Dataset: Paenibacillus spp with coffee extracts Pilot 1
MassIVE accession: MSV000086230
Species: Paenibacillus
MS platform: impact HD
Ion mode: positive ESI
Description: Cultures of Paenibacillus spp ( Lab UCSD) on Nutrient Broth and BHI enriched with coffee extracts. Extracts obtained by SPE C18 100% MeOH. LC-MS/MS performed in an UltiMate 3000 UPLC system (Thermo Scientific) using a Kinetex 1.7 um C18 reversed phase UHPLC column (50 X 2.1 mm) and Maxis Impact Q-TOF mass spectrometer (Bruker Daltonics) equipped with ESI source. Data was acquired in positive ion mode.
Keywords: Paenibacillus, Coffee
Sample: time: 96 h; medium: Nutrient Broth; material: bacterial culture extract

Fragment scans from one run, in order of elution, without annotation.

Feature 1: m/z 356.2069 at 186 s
```text
70.023 | 14
84.005 | 28
84.041 | 13
86.057 | 100
87.062 | 8
110.037 | 18
112.051 | 5
113.037 | 5
120.048 | 15
129.035 | 11
129.071 | 27
130.033 | 7
130.053 | 4
132.071 | 25
141.037 | 8
152.080 | 4
155.053 | 6
156.051 | 5
175.094 | 5
197.105 | 59
198.107 | 8
```

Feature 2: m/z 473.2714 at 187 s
```text
70.023 | 42
84.041 | 7
86.057 | 18
110.037 | 11
120.048 | 36
129.071 | 13
132.070 | 5
136.044 | 6
159.064 | 7
169.107 | 20
183.125 | 33
197.105 | 15
201.100 | 13
211.123 | 16
217.112 | 47
218.116 | 9
229.135 | 100
230.138 | 17
245.111 | 13
263.122 | 17
279.155 | 5
376.213 | 10
```

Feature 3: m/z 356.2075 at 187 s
```text
70.023 | 13
84.005 | 32
84.042 | 14
86.058 | 100
87.061 | 7
110.036 | 20
112.051 | 6
120.048 | 25
129.034 | 9
129.071 | 23
130.034 | 14
132.071 | 25
136.045 | 6
141.037 | 9
144.052 | 6
155.053 | 7
159.065 | 7
170.035 | 8
195.127 | 6
197.106 | 70
198.110 | 9
199.065 | 6
```

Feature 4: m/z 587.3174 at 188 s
```text
70.023 | 24
86.057 | 7
120.048 | 15
129.071 | 13
136.045 | 7
155.053 | 13
169.107 | 7
171.050 | 8
183.125 | 24
197.104 | 6
211.122 | 10
212.081 | 50
213.085 | 8
217.112 | 56
218.116 | 10
229.135 | 100
230.139 | 17
245.110 | 9
263.123 | 6
331.164 | 24
360.177 | 6
491.228 | 8
```

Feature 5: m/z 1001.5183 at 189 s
```text
155.054 | 9
183.125 | 5
229.135 | 39
230.094 | 14
230.138 | 4
261.108 | 6
302.138 | 5
337.212 | 22
365.208 | 28
366.213 | 5
512.284 | 5
530.294 | 23
531.300 | 7
577.299 | 5
594.324 | 44
595.327 | 15
741.395 | 7
744.410 | 8
772.407 | 18
773.408 | 8
984.493 | 5
1001.514 | 100
```

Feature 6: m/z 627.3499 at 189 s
```text
70.023 | 30
120.048 | 50
127.055 | 22
129.071 | 27
136.045 | 41
155.054 | 100
183.125 | 70
211.122 | 41
217.112 | 82
229.135 | 88
240.152 | 27
245.110 | 32
252.118 | 29
256.113 | 22
268.149 | 31
337.212 | 84
360.183 | 22
365.208 | 64
484.288 | 56
512.283 | 41
624.033 | 34
627.351 | 61
```

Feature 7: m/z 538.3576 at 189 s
```text
70.023 | 17
86.057 | 10
110.037 | 4
120.048 | 14
129.071 | 7
136.046 | 5
169.107 | 15
183.124 | 46
184.128 | 6
197.106 | 11
211.123 | 65
212.126 | 10
215.118 | 25
229.135 | 100
230.138 | 14
310.199 | 9
328.211 | 5
538.357 | 5
```

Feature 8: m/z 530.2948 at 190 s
```text
70.023 | 15
120.048 | 10
127.055 | 43
155.054 | 52
156.056 | 5
183.125 | 5
217.113 | 4
229.135 | 100
230.138 | 15
284.124 | 8
302.135 | 5
```

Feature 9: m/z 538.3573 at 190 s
```text
70.023 | 20
86.058 | 11
110.037 | 6
120.047 | 19
129.071 | 8
136.046 | 7
169.107 | 16
183.124 | 51
184.128 | 6
197.105 | 13
211.123 | 66
212.126 | 11
215.118 | 33
216.120 | 5
229.135 | 100
230.138 | 14
310.200 | 10
328.213 | 6
538.358 | 7
```

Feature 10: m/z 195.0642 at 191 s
```text
70.022 | 5
83.021 | 6
109.006 | 4
110.037 | 23
123.010 | 14
138.036 | 100
139.040 | 6
154.046 | 5
195.064 | 27
```

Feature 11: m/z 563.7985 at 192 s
```text
70.023 | 40
86.057 | 27
120.048 | 43
129.071 | 33
136.045 | 39
147.085 | 12
155.054 | 41
183.125 | 40
217.113 | 100
218.116 | 18
226.135 | 15
229.135 | 21
244.147 | 76
245.109 | 30
247.089 | 24
252.117 | 28
263.123 | 16
337.212 | 70
338.216 | 16
360.182 | 14
365.209 | 51
372.144 | 24
```

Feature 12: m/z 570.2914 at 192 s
```text
70.023 | 18
86.058 | 6
120.048 | 12
126.023 | 8
129.071 | 6
169.108 | 10
183.088 | 8
183.125 | 12
195.090 | 7
197.106 | 9
211.122 | 10
217.113 | 12
225.103 | 6
229.135 | 11
245.111 | 7
247.093 | 6
263.122 | 100
264.126 | 18
360.182 | 82
361.185 | 22
376.214 | 6
473.271 | 20
```

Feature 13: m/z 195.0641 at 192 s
```text
83.021 | 8
109.004 | 5
110.037 | 29
123.010 | 17
138.036 | 100
139.039 | 6
154.046 | 4
195.064 | 32
```

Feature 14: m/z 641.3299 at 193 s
```text
70.023 | 19
86.058 | 7
120.048 | 51
129.071 | 6
181.073 | 9
183.125 | 100
184.128 | 14
189.100 | 9
209.071 | 8
211.122 | 28
217.112 | 16
245.110 | 17
286.161 | 46
287.164 | 8
328.154 | 7
330.206 | 23
331.208 | 6
356.151 | 6
425.210 | 10
433.237 | 9
453.208 | 9
538.300 | 12
```

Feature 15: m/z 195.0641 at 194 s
```text
83.021 | 6
109.004 | 4
110.037 | 26
123.010 | 17
138.036 | 100
154.046 | 5
195.064 | 29
```

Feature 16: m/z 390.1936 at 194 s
```text
84.005 | 7
86.058 | 16
110.037 | 6
120.048 | 100
121.051 | 10
129.071 | 5
132.071 | 8
136.045 | 5
166.059 | 4
186.067 | 10
197.106 | 6
231.093 | 18
```

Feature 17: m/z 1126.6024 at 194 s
```text
183.124 | 14
211.124 | 10
229.137 | 12
244.146 | 11
245.113 | 8
263.122 | 12
286.161 | 14
337.212 | 28
360.183 | 39
361.183 | 7
365.210 | 23
372.146 | 10
427.248 | 13
538.300 | 8
552.375 | 8
566.299 | 8
572.340 | 9
608.376 | 21
609.372 | 7
673.305 | 8
1124.629 | 13
1126.602 | 100
```

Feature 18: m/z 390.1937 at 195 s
```text
70.023 | 5
84.005 | 8
84.041 | 11
86.058 | 21
103.019 | 4
110.037 | 12
120.048 | 100
121.051 | 10
129.071 | 11
130.034 | 4
132.070 | 9
136.045 | 4
166.061 | 5
186.067 | 13
197.106 | 4
231.093 | 20
```

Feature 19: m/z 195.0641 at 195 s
```text
83.021 | 8
110.036 | 31
123.010 | 11
138.036 | 100
154.047 | 6
195.064 | 25
```

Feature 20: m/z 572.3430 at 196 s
```text
70.023 | 40
98.023 | 10
120.048 | 32
126.023 | 19
169.107 | 51
183.125 | 12
195.090 | 13
197.105 | 38
211.123 | 11
217.113 | 45
245.110 | 34
263.122 | 84
264.125 | 14
279.156 | 28
342.169 | 10
360.181 | 69
361.185 | 13
376.213 | 40
377.216 | 13
459.215 | 10
473.271 | 100
474.274 | 34
```

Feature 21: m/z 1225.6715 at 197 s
```text
183.124 | 2
217.113 | 5
226.134 | 2
244.147 | 6
252.115 | 2
337.212 | 13
338.216 | 2
365.209 | 20
366.212 | 4
399.195 | 3
454.296 | 4
471.221 | 4
581.342 | 2
590.295 | 3
608.377 | 25
609.375 | 8
610.371 | 2
618.292 | 5
772.378 | 1
852.500 | 4
853.506 | 2
1225.670 | 100
```

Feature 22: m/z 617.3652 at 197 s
```text
70.022 | 10
84.041 | 11
86.057 | 12
120.048 | 24
129.071 | 77
136.045 | 21
155.054 | 12
183.125 | 23
211.085 | 11
217.113 | 11
331.941 | 12
339.192 | 17
351.950 | 11
393.963 | 19
413.969 | 14
415.965 | 12
455.982 | 20
475.989 | 27
477.985 | 38
486.266 | 18
540.003 | 100
558.015 | 31
```

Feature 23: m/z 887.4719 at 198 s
```text
120.048 | 6
155.054 | 9
183.125 | 11
211.122 | 9
233.109 | 10
252.117 | 9
261.107 | 12
326.195 | 6
337.212 | 47
338.216 | 8
365.209 | 58
366.212 | 12
408.186 | 6
480.277 | 60
481.280 | 15
512.286 | 6
562.263 | 5
627.350 | 11
744.411 | 8
772.407 | 14
773.409 | 6
887.471 | 100
```

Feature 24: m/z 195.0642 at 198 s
```text
83.021 | 9
110.037 | 27
123.010 | 16
136.045 | 7
138.036 | 100
139.038 | 5
151.071 | 19
154.046 | 5
178.098 | 9
179.103 | 9
195.064 | 24
```

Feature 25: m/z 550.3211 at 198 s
```text
70.023 | 13
86.057 | 8
110.037 | 4
120.047 | 7
126.023 | 6
129.071 | 5
183.125 | 40
211.122 | 48
212.126 | 5
229.135 | 100
230.138 | 13
324.215 | 9
326.195 | 24
327.198 | 6
342.227 | 10
439.285 | 16
```

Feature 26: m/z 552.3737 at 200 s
```text
70.023 | 12
86.058 | 7
183.125 | 42
184.128 | 6
211.123 | 48
212.126 | 7
229.135 | 100
230.138 | 15
306.204 | 4
324.216 | 9
342.228 | 5
552.373 | 7
```

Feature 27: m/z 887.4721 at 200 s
```text
155.054 | 8
183.125 | 11
211.123 | 8
233.109 | 9
252.117 | 9
261.106 | 12
268.150 | 6
337.212 | 44
338.215 | 9
365.209 | 61
366.211 | 11
408.184 | 6
480.277 | 63
481.280 | 16
505.241 | 6
512.285 | 6
562.266 | 5
627.351 | 12
744.411 | 8
772.405 | 16
773.409 | 7
887.471 | 100
```

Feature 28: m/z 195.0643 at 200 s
```text
83.021 | 7
109.005 | 5
110.036 | 27
123.010 | 13
138.036 | 100
139.039 | 5
151.070 | 6
154.046 | 6
195.064 | 31
```

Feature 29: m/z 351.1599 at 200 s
```text
84.042 | 6
86.058 | 4
110.037 | 12
118.032 | 10
120.047 | 15
129.070 | 5
130.034 | 100
131.037 | 11
132.049 | 16
143.044 | 6
144.052 | 52
145.055 | 4
146.031 | 19
156.053 | 17
158.067 | 11
174.065 | 14
176.081 | 38
177.085 | 5
186.067 | 31
188.047 | 10
220.076 | 7
222.092 | 5
```

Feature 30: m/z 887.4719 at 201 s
```text
155.054 | 10
183.125 | 13
211.122 | 10
229.135 | 9
233.109 | 9
245.112 | 6
252.116 | 8
261.106 | 13
337.212 | 45
338.214 | 8
365.209 | 64
366.212 | 11
383.221 | 6
408.185 | 7
480.277 | 67
481.280 | 15
512.282 | 6
627.351 | 12
744.409 | 7
772.406 | 18
773.408 | 7
887.472 | 100
```

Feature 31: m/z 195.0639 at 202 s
```text
83.021 | 6
109.004 | 6
110.036 | 34
123.010 | 14
138.036 | 100
151.071 | 9
154.044 | 6
195.064 | 31
```

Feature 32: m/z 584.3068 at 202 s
```text
70.023 | 12
86.058 | 7
110.037 | 4
120.048 | 36
121.051 | 4
129.071 | 5
181.072 | 12
183.124 | 35
184.127 | 4
209.071 | 6
211.123 | 18
217.112 | 12
229.135 | 100
230.138 | 16
245.110 | 13
342.227 | 7
376.212 | 14
377.217 | 5
473.271 | 10
```

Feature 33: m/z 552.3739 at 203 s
```text
70.023 | 14
86.057 | 8
183.125 | 44
184.128 | 7
211.123 | 49
212.126 | 8
229.135 | 100
230.138 | 16
306.204 | 4
324.216 | 8
342.227 | 5
552.373 | 6
```

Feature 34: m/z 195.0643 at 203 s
```text
83.021 | 8
109.005 | 6
110.037 | 23
123.010 | 18
137.039 | 4
138.036 | 100
154.045 | 6
195.064 | 30
```

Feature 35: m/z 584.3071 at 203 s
```text
70.023 | 20
86.057 | 16
110.037 | 9
120.048 | 50
129.072 | 12
136.045 | 7
159.064 | 8
181.073 | 12
183.124 | 96
184.128 | 9
209.070 | 9
211.123 | 51
217.112 | 37
218.116 | 7
229.135 | 100
230.138 | 16
245.110 | 32
245.167 | 12
342.227 | 31
358.201 | 8
376.212 | 19
473.272 | 16
```

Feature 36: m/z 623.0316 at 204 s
```text
183.125 | 13
211.122 | 8
229.135 | 36
230.138 | 5
282.165 | 9
289.929 | 8
331.942 | 14
351.949 | 10
353.943 | 5
373.954 | 5
393.963 | 23
395.958 | 5
413.970 | 15
415.965 | 12
455.982 | 20
457.978 | 8
475.989 | 22
477.984 | 44
540.003 | 100
541.006 | 10
558.015 | 33
623.031 | 85
```

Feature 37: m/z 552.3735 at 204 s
```text
70.023 | 14
86.057 | 9
183.125 | 46
184.129 | 5
211.123 | 46
212.126 | 7
229.135 | 100
230.138 | 14
306.204 | 5
324.217 | 8
342.229 | 5
552.373 | 6
```

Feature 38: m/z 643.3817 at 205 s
```text
70.023 | 12
120.048 | 12
127.055 | 27
155.054 | 57
183.125 | 100
184.128 | 13
211.122 | 72
212.126 | 9
217.113 | 13
229.135 | 13
245.110 | 11
245.168 | 16
274.140 | 8
284.124 | 21
302.136 | 13
342.227 | 81
343.230 | 20
371.198 | 8
399.194 | 12
484.288 | 9
512.282 | 7
643.381 | 8
```

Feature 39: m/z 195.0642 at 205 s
```text
83.021 | 5
109.004 | 5
110.037 | 26
123.010 | 13
137.041 | 4
138.036 | 100
139.039 | 6
154.045 | 6
195.064 | 27
```

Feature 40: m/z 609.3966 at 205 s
```text
70.023 | 16
84.042 | 4
86.058 | 7
110.037 | 5
120.048 | 8
129.070 | 8
136.045 | 5
143.088 | 9
155.054 | 5
171.087 | 7
183.124 | 29
184.128 | 5
211.122 | 14
217.112 | 5
229.135 | 100
230.139 | 17
268.150 | 34
269.153 | 5
353.244 | 4
439.285 | 5
```

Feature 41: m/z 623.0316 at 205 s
```text
120.047 | 4
183.125 | 7
229.135 | 19
269.921 | 5
287.931 | 5
289.929 | 8
329.946 | 5
331.941 | 14
351.949 | 9
353.945 | 5
373.955 | 5
393.963 | 24
413.970 | 15
415.965 | 15
455.982 | 20
457.976 | 6
475.989 | 24
477.985 | 39
540.004 | 100
541.006 | 10
558.015 | 34
623.032 | 78
```

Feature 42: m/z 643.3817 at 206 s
```text
70.023 | 15
86.058 | 11
120.048 | 15
127.055 | 32
155.054 | 55
183.125 | 100
184.128 | 13
211.122 | 64
212.126 | 10
217.114 | 12
229.135 | 13
245.110 | 10
245.167 | 16
274.139 | 9
284.124 | 21
302.135 | 11
342.227 | 66
343.230 | 13
371.198 | 7
399.194 | 12
484.286 | 9
643.381 | 8
```

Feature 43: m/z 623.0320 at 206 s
```text
183.124 | 5
229.134 | 6
269.920 | 5
287.931 | 4
289.928 | 7
329.946 | 5
331.942 | 12
351.950 | 9
353.946 | 4
373.956 | 5
393.963 | 24
413.969 | 15
415.965 | 14
455.982 | 22
457.977 | 7
475.989 | 23
477.985 | 36
478.982 | 5
540.003 | 100
541.006 | 9
558.014 | 32
623.031 | 77
```

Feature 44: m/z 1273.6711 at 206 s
```text
70.023 | 2
183.123 | 2
217.113 | 6
226.134 | 2
244.147 | 8
245.110 | 2
252.116 | 3
337.213 | 16
338.212 | 2
365.209 | 22
366.213 | 4
399.196 | 5
454.299 | 4
519.220 | 5
581.339 | 2
608.376 | 32
609.373 | 9
610.362 | 3
638.300 | 2
666.291 | 4
852.503 | 6
1273.670 | 100
```

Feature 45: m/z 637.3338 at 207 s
```text
70.023 | 21
86.058 | 15
120.048 | 29
129.071 | 26
136.045 | 100
155.054 | 22
183.125 | 26
211.123 | 23
217.113 | 59
218.117 | 10
229.135 | 26
244.111 | 11
244.147 | 55
245.110 | 31
252.117 | 13
337.211 | 46
338.216 | 11
365.209 | 37
426.745 | 10
427.249 | 12
608.376 | 66
609.378 | 29
```

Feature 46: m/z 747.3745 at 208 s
```text
70.023 | 11
86.057 | 8
116.037 | 6
136.045 | 5
183.124 | 6
211.122 | 6
229.135 | 5
233.109 | 100
234.112 | 16
261.106 | 42
262.110 | 8
279.118 | 9
326.195 | 8
372.182 | 9
376.177 | 24
377.179 | 5
469.239 | 12
470.242 | 5
604.311 | 4
```

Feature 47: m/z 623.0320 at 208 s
```text
120.048 | 5
269.920 | 5
289.929 | 7
290.913 | 5
329.946 | 4
331.942 | 14
333.938 | 5
351.949 | 11
353.944 | 5
373.954 | 6
393.962 | 26
395.959 | 4
413.969 | 16
415.965 | 13
455.982 | 22
457.977 | 6
475.989 | 25
477.984 | 40
540.003 | 100
541.006 | 10
558.014 | 35
623.032 | 85
```

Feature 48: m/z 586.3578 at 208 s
```text
70.023 | 28
84.042 | 6
86.057 | 18
110.037 | 10
116.037 | 6
120.048 | 30
129.071 | 18
136.045 | 15
169.107 | 7
183.125 | 54
184.127 | 9
197.108 | 7
211.123 | 64
212.126 | 8
217.112 | 10
229.135 | 31
245.109 | 7
263.122 | 100
264.124 | 18
324.215 | 10
376.212 | 7
586.360 | 10
```

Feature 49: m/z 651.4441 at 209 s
```text
70.023 | 17
86.057 | 14
116.037 | 6
120.048 | 13
129.070 | 10
136.044 | 9
183.124 | 78
184.128 | 10
185.140 | 11
211.122 | 65
212.125 | 10
213.139 | 17
229.135 | 100
230.138 | 13
310.199 | 19
324.217 | 11
326.195 | 10
328.209 | 21
421.235 | 10
423.289 | 7
439.285 | 12
651.443 | 8
```

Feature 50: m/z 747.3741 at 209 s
```text
70.023 | 13
86.057 | 10
116.037 | 7
136.045 | 7
183.125 | 8
211.123 | 11
229.136 | 5
233.109 | 100
234.112 | 17
261.106 | 43
262.110 | 7
279.118 | 9
326.196 | 11
372.182 | 10
376.177 | 22
377.181 | 6
469.239 | 10
```

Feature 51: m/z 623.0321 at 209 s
```text
125.960 | 4
269.921 | 5
289.928 | 6
290.914 | 5
331.943 | 12
351.949 | 9
353.945 | 4
393.962 | 23
395.958 | 4
413.968 | 14
415.965 | 13
455.982 | 19
457.977 | 7
475.988 | 25
477.984 | 38
540.003 | 100
541.005 | 10
558.014 | 32
623.031 | 83
```

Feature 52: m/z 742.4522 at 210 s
```text
127.055 | 18
155.053 | 49
183.125 | 74
211.123 | 100
212.126 | 14
229.135 | 15
231.151 | 34
233.109 | 47
245.110 | 15
261.107 | 19
284.124 | 25
302.136 | 23
324.216 | 42
371.200 | 16
399.194 | 28
441.301 | 84
442.304 | 19
484.287 | 24
512.283 | 29
597.375 | 16
625.369 | 27
742.453 | 31
```

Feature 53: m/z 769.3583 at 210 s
```text
70.023 | 25
86.058 | 23
120.048 | 31
129.070 | 42
136.046 | 26
155.055 | 18
169.107 | 20
183.125 | 54
197.104 | 18
211.122 | 40
217.115 | 25
226.098 | 23
229.135 | 100
233.109 | 16
245.111 | 19
263.124 | 44
354.154 | 15
360.181 | 27
425.230 | 26
439.283 | 15
766.453 | 17
769.357 | 99
```

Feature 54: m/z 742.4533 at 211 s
```text
127.055 | 22
155.054 | 54
183.125 | 95
211.123 | 100
212.125 | 14
217.112 | 17
229.135 | 14
231.151 | 29
245.110 | 17
274.139 | 14
284.124 | 28
302.135 | 24
324.215 | 40
371.200 | 19
399.195 | 26
441.300 | 79
442.305 | 23
484.287 | 26
512.283 | 29
597.375 | 18
625.369 | 24
742.451 | 28
```

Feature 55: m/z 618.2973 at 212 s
```text
120.048 | 7
125.960 | 5
129.071 | 5
229.134 | 8
269.920 | 6
287.934 | 5
289.929 | 8
290.912 | 5
291.925 | 5
331.942 | 12
351.950 | 10
393.962 | 23
395.958 | 5
413.969 | 13
415.966 | 14
455.982 | 20
457.977 | 6
475.989 | 24
477.984 | 35
540.003 | 100
541.006 | 10
558.014 | 33
```

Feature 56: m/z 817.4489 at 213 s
```text
136.045 | 24
159.086 | 28
169.107 | 45
183.124 | 15
187.083 | 23
197.105 | 62
211.123 | 26
229.135 | 29
284.146 | 22
295.150 | 52
327.153 | 19
360.182 | 45
447.218 | 14
491.283 | 100
492.286 | 32
542.299 | 14
560.304 | 64
561.307 | 28
631.346 | 63
632.347 | 18
814.456 | 21
817.449 | 87
```

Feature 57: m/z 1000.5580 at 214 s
```text
183.124 | 7
229.135 | 20
233.108 | 6
252.115 | 4
261.108 | 6
337.212 | 29
338.216 | 6
365.208 | 33
366.212 | 7
408.187 | 5
505.242 | 4
512.282 | 6
528.275 | 4
562.267 | 5
593.365 | 55
594.368 | 17
740.439 | 10
741.442 | 5
744.408 | 7
772.405 | 19
773.412 | 9
1000.557 | 100
```

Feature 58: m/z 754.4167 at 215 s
```text
70.023 | 12
120.048 | 13
183.124 | 100
184.129 | 11
211.123 | 46
217.113 | 16
229.134 | 14
245.166 | 8
266.097 | 47
267.099 | 9
330.206 | 10
342.228 | 50
343.232 | 12
385.178 | 48
386.181 | 13
413.174 | 44
414.178 | 13
510.233 | 14
538.300 | 7
595.322 | 15
596.323 | 7
623.318 | 11
```

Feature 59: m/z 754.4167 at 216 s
```text
70.023 | 16
86.057 | 8
120.048 | 9
129.070 | 9
183.124 | 100
184.126 | 12
211.123 | 37
217.112 | 16
229.135 | 11
245.110 | 8
245.169 | 9
266.097 | 41
330.206 | 9
342.227 | 43
343.230 | 9
385.179 | 51
386.181 | 12
413.174 | 36
414.175 | 10
510.229 | 9
595.323 | 13
623.319 | 10
```

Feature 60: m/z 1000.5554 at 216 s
```text
120.049 | 6
155.056 | 5
183.125 | 12
211.123 | 8
229.134 | 24
233.110 | 7
261.104 | 8
337.211 | 30
338.219 | 7
360.182 | 7
365.209 | 37
366.208 | 5
408.183 | 6
512.276 | 6
593.365 | 50
594.372 | 19
740.436 | 9
744.413 | 9
745.414 | 5
772.405 | 22
773.406 | 14
1000.556 | 100
```
